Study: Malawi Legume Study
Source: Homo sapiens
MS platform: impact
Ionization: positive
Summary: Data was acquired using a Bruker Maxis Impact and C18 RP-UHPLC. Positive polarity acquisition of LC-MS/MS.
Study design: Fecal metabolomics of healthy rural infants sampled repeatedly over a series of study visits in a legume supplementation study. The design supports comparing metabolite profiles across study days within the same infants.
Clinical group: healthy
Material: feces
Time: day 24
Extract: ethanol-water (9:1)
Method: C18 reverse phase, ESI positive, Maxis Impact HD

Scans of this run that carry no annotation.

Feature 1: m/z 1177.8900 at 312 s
787.602 / 43, 786.599 / 171
785.595 / 365, 375.290 / 109
358.284 / 248, 357.280 / 999
339.271 / 42

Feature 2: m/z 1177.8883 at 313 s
786.598 / 161, 785.594 / 320
375.291 / 104, 359.288 / 47
358.283 / 293, 357.280 / 999

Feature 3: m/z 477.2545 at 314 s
477.255 / 102, 468.265 / 85
467.265 / 227, 458.892 / 88
450.258 / 290, 450.165 / 88
449.257 / 999, 449.201 / 117
443.049 / 80, 431.250 / 397
416.290 / 83, 415.271 / 93
414.242 / 78, 413.240 / 256
395.218 / 158, 336.253 / 88
327.153 / 71, 309.184 / 73
191.012 / 78, 157.063 / 88
149.134 / 85, 131.083 / 76

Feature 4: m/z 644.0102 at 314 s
644.013 / 999, 636.056 / 98
623.452 / 105, 614.983 / 82
607.312 / 85, 556.645 / 134
543.192 / 95, 470.237 / 95
442.950 / 92, 398.166 / 111
373.962 / 75, 356.960 / 102
339.288 / 79, 279.878 / 92
261.944 / 85, 254.039 / 75
253.069 / 75, 215.770 / 111
202.092 / 102, 179.973 / 75
166.990 / 124, 138.102 / 92

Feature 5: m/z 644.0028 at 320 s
644.010 / 999, 642.381 / 61
622.019 / 102, 606.241 / 51
599.231 / 55, 580.299 / 61
521.927 / 57, 495.851 / 57
371.166 / 67, 343.210 / 59
339.280 / 88, 327.299 / 67
325.089 / 63, 324.292 / 61
311.240 / 63, 285.250 / 112
243.022 / 53, 225.142 / 49
211.071 / 57, 189.060 / 63
177.104 / 71, 110.973 / 49

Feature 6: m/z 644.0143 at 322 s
644.015 / 999, 642.258 / 65
641.840 / 74, 641.299 / 84
627.262 / 72, 613.266 / 65
606.605 / 76, 603.994 / 84
581.094 / 62, 577.288 / 62
549.269 / 62, 487.249 / 76
440.095 / 67, 422.511 / 74
383.269 / 74, 379.137 / 69
287.004 / 86, 251.139 / 65
197.168 / 76, 165.097 / 67
109.024 / 67, 99.117 / 60

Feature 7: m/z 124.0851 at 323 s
124.087 / 999, 114.965 / 33

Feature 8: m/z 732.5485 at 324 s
732.549 / 999, 715.518 / 147
710.025 / 120, 678.142 / 192
654.147 / 107, 592.748 / 138
505.333 / 143, 473.204 / 107
471.090 / 152, 453.107 / 178
440.190 / 112, 349.259 / 147
326.854 / 129, 323.097 / 103
259.252 / 129, 234.183 / 129
229.109 / 116, 223.101 / 116
219.043 / 116, 128.106 / 107
117.090 / 165, 115.066 / 112

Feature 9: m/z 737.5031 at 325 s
737.502 / 999, 735.726 / 15
734.859 / 14, 734.579 / 34
714.944 / 14, 701.078 / 21
691.017 / 14, 670.167 / 19
648.731 / 14, 642.565 / 15
593.223 / 17, 583.315 / 14
535.211 / 13, 447.283 / 15
421.223 / 14, 371.671 / 12
318.190 / 12, 299.266 / 23
247.001 / 13, 208.931 / 19
141.072 / 12, 86.064 / 15

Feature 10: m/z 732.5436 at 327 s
732.544 / 999, 691.221 / 237
689.203 / 222, 664.170 / 311
645.011 / 192, 475.658 / 252
437.296 / 229, 418.943 / 215
417.864 / 215, 368.707 / 178
368.119 / 185, 318.986 / 185
311.211 / 274, 301.166 / 229
262.126 / 178, 242.985 / 185
234.994 / 192, 233.176 / 400
184.071 / 244, 184.035 / 252
175.127 / 281, 117.093 / 400

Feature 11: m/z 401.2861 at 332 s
401.288 / 999, 399.311 / 159
399.141 / 64, 392.212 / 79
384.332 / 99, 369.010 / 54
359.751 / 69, 354.118 / 64
317.997 / 60, 305.742 / 60
222.132 / 56, 195.193 / 60
188.063 / 73, 163.146 / 54
162.101 / 60, 158.064 / 56
152.984 / 54, 149.031 / 86
131.974 / 54, 116.002 / 60
115.958 / 54, 82.871 / 77

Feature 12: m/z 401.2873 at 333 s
401.287 / 999, 399.313 / 170
399.264 / 107, 399.086 / 134
398.295 / 113, 397.475 / 83
382.017 / 146, 379.974 / 116
378.013 / 113, 377.018 / 200
371.710 / 83, 368.234 / 92
368.002 / 86, 367.009 / 122
354.935 / 78, 288.958 / 78
265.086 / 78, 264.087 / 98
254.176 / 81, 162.116 / 113
160.009 / 72, 147.086 / 104

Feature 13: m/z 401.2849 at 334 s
401.289 / 999, 399.304 / 87
399.255 / 54, 391.015 / 42
376.992 / 44, 366.996 / 51
355.999 / 42, 353.959 / 42
345.982 / 38, 339.220 / 45
322.218 / 53, 320.118 / 58
315.176 / 44, 288.929 / 45
247.932 / 38, 235.998 / 58
196.117 / 38, 195.159 / 42
176.911 / 40, 148.062 / 56
147.111 / 38, 117.958 / 36

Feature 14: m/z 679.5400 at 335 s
679.543 / 315, 677.544 / 284
677.461 / 96, 677.375 / 65
647.033 / 85, 539.528 / 300
538.515 / 999, 537.490 / 346
537.440 / 85, 534.778 / 58
520.507 / 72, 422.991 / 67
368.274 / 56, 326.305 / 58
266.286 / 87, 264.267 / 56
240.266 / 74, 225.219 / 60
219.116 / 56, 184.073 / 646
124.995 / 105, 102.067 / 85

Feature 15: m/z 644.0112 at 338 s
644.014 / 999, 642.347 / 96
628.439 / 96, 598.299 / 93
581.716 / 103, 539.278 / 278
443.700 / 100, 354.216 / 117
339.058 / 100, 317.166 / 103
317.058 / 295, 313.278 / 96
295.111 / 110, 252.273 / 103
243.034 / 110, 231.146 / 117
228.808 / 113, 190.966 / 144
175.099 / 120, 155.012 / 120
134.063 / 113, 111.044 / 103

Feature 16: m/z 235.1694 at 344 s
235.171 / 999, 208.117 / 70
192.121 / 57, 179.102 / 247
178.128 / 94, 167.948 / 57
135.083 / 57, 131.954 / 94
123.047 / 97, 77.974 / 53

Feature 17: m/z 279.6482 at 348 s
278.076 / 358, 257.158 / 382
237.120 / 395, 221.078 / 395
220.929 / 296, 200.026 / 469
197.095 / 345, 191.144 / 419
190.963 / 617, 186.083 / 358
184.071 / 999, 177.005 / 308
154.942 / 444, 149.022 / 321
131.002 / 530, 125.002 / 506
118.920 / 382, 114.064 / 333
112.990 / 493, 95.085 / 641
93.067 / 358, 91.054 / 629

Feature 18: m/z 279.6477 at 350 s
276.876 / 169, 246.986 / 144
229.182 / 169, 222.180 / 137
221.117 / 175, 220.175 / 131
218.079 / 144, 210.963 / 244
186.144 / 150, 185.071 / 137
184.072 / 999, 177.022 / 156
172.950 / 175, 163.019 / 175
150.041 / 206, 149.095 / 131
139.031 / 256, 133.029 / 206
105.969 / 150, 104.107 / 475
95.088 / 131, 81.068 / 169

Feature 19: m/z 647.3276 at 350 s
645.000 / 148, 644.004 / 374
643.891 / 87, 629.335 / 220
598.302 / 126, 581.306 / 114
578.271 / 84, 575.299 / 84
509.514 / 167, 508.511 / 430
508.439 / 103, 507.473 / 92
337.106 / 310, 318.068 / 184
317.062 / 999, 281.045 / 315
243.014 / 112, 207.006 / 407
204.182 / 81, 203.106 / 81
173.018 / 226, 155.023 / 84

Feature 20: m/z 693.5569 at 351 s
693.557 / 223, 691.297 / 173
690.446 / 62, 638.677 / 72
564.102 / 67, 555.540 / 84
553.544 / 400, 552.600 / 64
552.538 / 999, 551.756 / 62
550.500 / 94, 534.521 / 158
524.881 / 64, 461.207 / 99
406.258 / 59, 308.307 / 72
228.969 / 87, 189.141 / 67
185.077 / 72, 184.075 / 225
138.134 / 64, 109.105 / 72

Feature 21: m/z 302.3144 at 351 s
300.290 / 999, 293.707 / 53
289.154 / 59, 284.294 / 430
283.280 / 148, 282.282 / 134
271.280 / 73, 270.281 / 166
266.281 / 106, 265.102 / 64
264.272 / 51, 254.281 / 70
252.262 / 80, 251.094 / 62
228.031 / 46, 136.112 / 48
95.086 / 44, 90.056 / 59
80.948 / 44

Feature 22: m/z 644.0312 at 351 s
642.359 / 202, 629.324 / 170
625.954 / 108, 558.323 / 160
558.274 / 136, 539.280 / 122
508.506 / 160, 461.223 / 122
331.216 / 136, 317.067 / 999
313.266 / 157, 281.047 / 191
276.070 / 143, 251.042 / 108
215.183 / 101, 207.006 / 212
206.101 / 111, 195.955 / 153
191.960 / 111, 171.089 / 143
136.925 / 101, 105.108 / 101

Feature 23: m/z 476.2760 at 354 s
476.277 / 999, 460.338 / 97
458.267 / 124, 434.223 / 217
433.232 / 621, 433.166 / 104
415.234 / 87, 365.290 / 90
339.294 / 261, 337.277 / 391
337.250 / 200, 314.278 / 114
313.282 / 254, 306.294 / 97
221.231 / 97, 209.091 / 84
194.996 / 140, 180.952 / 80
176.988 / 80, 123.112 / 84
120.964 / 257, 97.103 / 114

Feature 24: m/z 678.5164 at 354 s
676.579 / 68, 634.546 / 57
602.734 / 51, 540.526 / 124
539.520 / 347, 538.514 / 999
538.240 / 75, 537.489 / 443
521.518 / 64, 520.498 / 85
365.150 / 104, 351.915 / 51
337.101 / 51, 326.315 / 81
312.288 / 53, 308.302 / 58
185.077 / 109, 184.074 / 656
184.043 / 57, 125.130 / 49
86.094 / 89, 85.101 / 58

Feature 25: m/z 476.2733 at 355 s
476.278 / 999, 460.230 / 49
451.748 / 82, 440.293 / 47
434.233 / 93, 433.229 / 731
431.498 / 57, 416.226 / 60
415.226 / 225, 393.975 / 46
345.086 / 50, 339.302 / 104
337.276 / 221, 314.281 / 134
313.273 / 232, 305.002 / 49
297.960 / 61, 240.909 / 58
197.036 / 65, 194.999 / 87
176.990 / 77, 120.962 / 156

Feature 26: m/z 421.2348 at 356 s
421.237 / 999, 419.305 / 47
367.186 / 56, 355.138 / 76
339.221 / 49, 330.315 / 76
322.149 / 81, 321.150 / 87
318.325 / 65, 241.971 / 65
240.265 / 69, 221.036 / 54
219.074 / 47, 198.998 / 49
192.954 / 47, 179.972 / 60
163.030 / 65, 154.084 / 56
151.087 / 49, 142.093 / 114
123.115 / 67, 99.043 / 63

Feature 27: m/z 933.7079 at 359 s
732.385 / 41, 637.465 / 106
636.459 / 399, 635.453 / 999
635.380 / 77, 635.286 / 49
485.268 / 42, 477.279 / 86
476.276 / 77, 373.228 / 74
356.223 / 200, 355.217 / 892
343.205 / 107, 337.205 / 475
337.123 / 45, 326.334 / 54
314.307 / 65, 261.102 / 203
243.093 / 63, 225.080 / 109

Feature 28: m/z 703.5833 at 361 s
703.579 / 325, 701.530 / 61
645.016 / 54, 644.000 / 46
566.542 / 91, 454.296 / 43
185.079 / 47, 184.074 / 999
125.002 / 41

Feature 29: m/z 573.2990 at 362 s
556.291 / 70, 555.298 / 129
551.766 / 70, 537.262 / 72
421.225 / 59, 389.137 / 57
357.289 / 52, 348.926 / 54
314.277 / 220, 313.272 / 999
313.221 / 107, 308.686 / 59
294.148 / 65, 290.846 / 66
242.932 / 65, 199.091 / 52
183.111 / 54, 178.053 / 50
173.135 / 59, 155.009 / 50
126.138 / 59, 113.131 / 55

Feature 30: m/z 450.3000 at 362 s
450.300 / 581, 448.291 / 46
436.280 / 223, 432.287 / 47
313.275 / 999, 296.296 / 69
278.281 / 121, 216.060 / 92
198.053 / 51, 173.022 / 42
155.011 / 55

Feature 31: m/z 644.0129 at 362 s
644.008 / 999, 641.282 / 115
632.351 / 125, 623.164 / 112
596.840 / 94, 513.195 / 112
508.504 / 100, 499.255 / 128
498.255 / 162, 379.271 / 91
317.065 / 425, 313.283 / 97
307.077 / 91, 282.054 / 94
281.041 / 244, 219.106 / 87
216.001 / 109, 207.002 / 131
140.994 / 162, 133.065 / 91
127.040 / 187, 98.985 / 97

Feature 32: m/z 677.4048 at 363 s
677.406 / 528, 675.536 / 57
675.401 / 44, 595.041 / 44
549.259 / 48, 540.520 / 50
539.526 / 363, 538.516 / 999
537.492 / 292, 520.498 / 51
488.212 / 44, 376.380 / 50
326.304 / 92, 314.800 / 47
286.995 / 44, 268.259 / 41
267.292 / 90, 197.166 / 41
185.077 / 114, 184.074 / 719
184.043 / 41, 126.005 / 43

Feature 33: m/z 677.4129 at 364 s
677.413 / 363, 638.606 / 52
636.642 / 52, 540.499 / 64
540.217 / 48, 539.527 / 421
538.522 / 999, 537.489 / 483
520.507 / 76, 436.688 / 79
343.264 / 46, 326.296 / 148
308.296 / 88, 299.256 / 156
296.289 / 50, 284.298 / 88
283.145 / 58, 269.252 / 58
266.285 / 76, 185.073 / 101
184.073 / 567, 137.135 / 46

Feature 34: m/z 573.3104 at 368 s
571.254 / 77, 555.276 / 81
518.321 / 74, 459.245 / 88
447.171 / 58, 394.237 / 51
366.111 / 53, 335.081 / 77
331.210 / 48, 315.274 / 56
314.278 / 198, 313.272 / 999
313.098 / 46, 261.035 / 101
173.001 / 53, 172.952 / 51
155.011 / 77, 138.020 / 58
85.101 / 84

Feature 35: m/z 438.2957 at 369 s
438.300 / 999, 436.339 / 107
436.155 / 76, 423.321 / 76
420.346 / 125, 417.086 / 79
400.988 / 76, 395.248 / 91
381.126 / 94, 369.141 / 76
362.080 / 94, 351.210 / 107
299.258 / 228, 284.281 / 97
268.265 / 107, 267.289 / 100
266.284 / 466, 250.187 / 85
249.043 / 79, 207.093 / 134
133.087 / 110, 130.083 / 76

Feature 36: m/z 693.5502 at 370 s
693.553 / 226, 691.566 / 111
690.570 / 75, 658.021 / 58
602.023 / 49, 553.538 / 361
553.467 / 46, 552.535 / 999
552.442 / 53, 551.506 / 56
550.507 / 110, 537.515 / 58
534.534 / 59, 496.350 / 46
326.308 / 64, 308.300 / 112
308.082 / 58, 268.271 / 55
264.260 / 49, 204.091 / 43
184.075 / 253, 104.111 / 80

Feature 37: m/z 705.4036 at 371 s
705.403 / 348, 703.577 / 236
566.552 / 62, 543.347 / 72
184.073 / 999, 124.997 / 47

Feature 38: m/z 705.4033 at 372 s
705.406 / 672, 703.575 / 326
566.547 / 51, 543.357 / 63
185.075 / 87, 184.073 / 999

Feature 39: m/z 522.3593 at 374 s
522.356 / 999, 520.341 / 102
519.327 / 29, 504.341 / 36
341.304 / 33, 185.077 / 42
184.073 / 668, 124.999 / 46
104.108 / 160

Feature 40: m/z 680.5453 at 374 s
680.547 / 68, 678.546 / 73
677.549 / 103, 677.394 / 55
540.526 / 89, 539.523 / 398
539.428 / 79, 538.520 / 999
538.455 / 75, 538.418 / 50
537.489 / 417, 520.508 / 111
502.498 / 46, 341.307 / 53
337.106 / 62, 326.308 / 96
306.283 / 43, 278.283 / 44
268.261 / 50, 264.277 / 70
185.077 / 75, 184.073 / 624

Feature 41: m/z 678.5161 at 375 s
676.353 / 44, 675.543 / 44
622.019 / 42, 540.529 / 238
539.519 / 382, 538.519 / 999
537.477 / 306, 520.525 / 57
520.494 / 62, 517.164 / 42
365.132 / 41, 361.293 / 47
359.185 / 52, 337.097 / 51
327.311 / 49, 326.301 / 77
308.279 / 56, 266.293 / 47
239.235 / 113, 185.078 / 65
184.073 / 639, 137.132 / 56

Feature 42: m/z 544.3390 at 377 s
544.333 / 999, 542.321 / 117
541.547 / 78, 541.334 / 450
525.637 / 72, 502.998 / 78
486.270 / 117, 485.261 / 744
485.220 / 108, 451.744 / 75
423.355 / 66, 377.852 / 90
339.294 / 81, 310.162 / 63
289.946 / 87, 265.098 / 84
240.095 / 90, 144.112 / 78
135.117 / 63, 105.107 / 63
104.104 / 240, 86.098 / 111

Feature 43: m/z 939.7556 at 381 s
641.495 / 120, 640.490 / 359
639.488 / 999, 375.242 / 229
358.235 / 84, 357.232 / 435
345.237 / 181, 340.222 / 107
339.220 / 451, 321.210 / 72

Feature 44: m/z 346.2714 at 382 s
346.272 / 999, 344.275 / 29
344.250 / 37, 335.189 / 56
329.293 / 34, 329.204 / 44
327.264 / 31, 317.168 / 33
307.223 / 36, 284.304 / 46
280.241 / 27, 265.272 / 39
265.243 / 39, 261.080 / 29
242.048 / 33, 196.107 / 26
191.178 / 27, 184.070 / 31
179.135 / 37, 178.053 / 24
163.112 / 26, 99.119 / 26

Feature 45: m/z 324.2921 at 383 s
324.290 / 999, 317.159 / 220
310.302 / 139, 305.238 / 162
266.253 / 153, 265.254 / 301
263.240 / 153, 255.026 / 148
251.256 / 139, 247.241 / 229
163.149 / 220, 158.064 / 153
141.170 / 139, 139.104 / 134
135.129 / 182, 135.117 / 158
121.084 / 134, 115.074 / 139
111.078 / 139, 109.040 / 139
95.088 / 162, 83.092 / 143

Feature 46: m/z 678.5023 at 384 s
540.527 / 55, 539.522 / 376
538.519 / 999, 537.489 / 310
520.508 / 67, 326.307 / 53
185.076 / 50, 184.073 / 679

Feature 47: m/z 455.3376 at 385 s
455.337 / 999, 453.330 / 39
453.229 / 44, 452.797 / 42
452.314 / 52, 436.292 / 44
411.277 / 39, 382.783 / 50
377.215 / 39, 363.252 / 41
334.175 / 42, 315.275 / 41
314.275 / 186, 313.274 / 540
313.210 / 48, 283.286 / 46
282.284 / 109, 236.996 / 66
213.051 / 42, 205.116 / 42
140.071 / 135, 115.035 / 50

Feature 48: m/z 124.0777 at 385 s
107.066 / 999, 84.046 / 916

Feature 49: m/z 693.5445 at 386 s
693.550 / 287, 554.546 / 83
553.540 / 484, 552.534 / 999
552.466 / 65, 550.525 / 61
549.484 / 70, 534.525 / 145
326.311 / 132, 311.313 / 45
308.293 / 40, 284.291 / 65
269.272 / 65, 266.282 / 166
184.074 / 329, 124.999 / 41

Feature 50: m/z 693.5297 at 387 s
691.562 / 103, 554.535 / 124
553.536 / 491, 553.427 / 41
552.534 / 999, 550.517 / 91
549.493 / 44, 534.538 / 74
340.324 / 55, 308.292 / 105
195.009 / 45, 184.072 / 238
109.100 / 43

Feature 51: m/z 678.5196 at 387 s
676.548 / 58, 541.528 / 41
540.530 / 59, 539.525 / 297
538.519 / 999, 537.486 / 269
520.505 / 75, 337.106 / 47
326.299 / 130, 312.287 / 41
309.301 / 46, 308.291 / 49
284.295 / 60, 264.270 / 59
185.067 / 49, 184.073 / 693

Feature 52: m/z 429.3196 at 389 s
429.321 / 999, 427.289 / 56
427.254 / 59, 427.193 / 132
404.030 / 94, 402.158 / 59
389.199 / 59, 367.168 / 85
363.325 / 73, 356.268 / 59
323.078 / 71, 283.124 / 62
179.038 / 82, 166.046 / 59
165.096 / 68, 163.029 / 62
153.089 / 71, 135.114 / 91
125.137 / 68, 112.078 / 79
86.029 / 91, 84.078 / 53

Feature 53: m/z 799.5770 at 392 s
795.586 / 63, 795.504 / 69
784.579 / 61, 783.568 / 64
782.556 / 67, 781.568 / 124
764.538 / 86, 763.549 / 144
745.536 / 141, 728.533 / 94
727.537 / 133, 540.502 / 50
539.535 / 67, 538.521 / 364
373.274 / 104, 356.264 / 217
355.263 / 999, 326.310 / 45
293.226 / 80, 273.187 / 45
245.148 / 55, 184.069 / 62

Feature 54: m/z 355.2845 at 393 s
355.281 / 999, 331.301 / 102
329.022 / 87, 311.686 / 93
311.311 / 102, 293.216 / 65
274.057 / 80, 264.275 / 74
211.204 / 96, 206.232 / 71
185.072 / 71, 184.071 / 65
173.083 / 96, 149.101 / 74
148.083 / 65, 125.136 / 87
121.976 / 114, 111.119 / 111
104.999 / 96, 81.069 / 77
77.005 / 99, 75.026 / 105

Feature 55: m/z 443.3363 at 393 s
443.335 / 999, 441.234 / 65
427.022 / 57, 425.304 / 39
400.227 / 72, 389.165 / 39
380.296 / 47, 345.200 / 39
335.311 / 43, 333.334 / 38
330.205 / 45, 315.003 / 43
312.188 / 39, 309.137 / 68
294.079 / 45, 285.072 / 47
273.192 / 52, 251.146 / 41
165.095 / 111, 159.007 / 41
135.078 / 45, 88.076 / 39

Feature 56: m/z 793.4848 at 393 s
793.492 / 999, 751.033 / 102
747.487 / 288, 727.582 / 105
725.568 / 114, 689.315 / 90
651.978 / 84, 649.827 / 90
644.029 / 96, 551.494 / 126
538.523 / 120, 520.513 / 90
390.669 / 93, 355.259 / 456
325.248 / 96, 308.291 / 108
241.217 / 93, 185.136 / 87
169.081 / 99, 168.037 / 84
109.068 / 96, 87.042 / 96

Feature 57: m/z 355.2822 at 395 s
355.281 / 999, 353.349 / 43
350.311 / 41, 331.305 / 36
319.805 / 57, 313.294 / 57
303.196 / 34, 276.099 / 36
272.867 / 43, 271.197 / 45
230.147 / 55, 185.072 / 36
184.073 / 118, 169.141 / 43
139.148 / 52, 135.007 / 38
126.012 / 71, 121.100 / 30
111.082 / 52, 111.056 / 38
99.063 / 68

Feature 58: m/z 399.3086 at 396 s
399.309 / 999, 397.352 / 39
397.216 / 55, 396.340 / 27
390.680 / 30, 390.269 / 36
386.977 / 36, 383.307 / 29
380.245 / 40, 378.018 / 38
365.315 / 26, 358.250 / 29
343.207 / 36, 317.199 / 57
299.191 / 40, 249.110 / 33
230.136 / 34, 190.962 / 37
162.110 / 33, 157.020 / 26
119.088 / 42, 85.026 / 38

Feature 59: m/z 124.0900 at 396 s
112.504 / 999

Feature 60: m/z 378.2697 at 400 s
378.271 / 999, 361.348 / 159
360.330 / 178, 359.343 / 812
351.951 / 101, 347.253 / 197
343.250 / 139, 312.167 / 106
269.226 / 120, 264.256 / 111
258.136 / 106, 257.996 / 125
254.249 / 134, 243.942 / 101
237.122 / 130, 230.982 / 106
207.043 / 245, 195.104 / 111
187.067 / 115, 159.009 / 111
149.110 / 120, 93.067 / 106
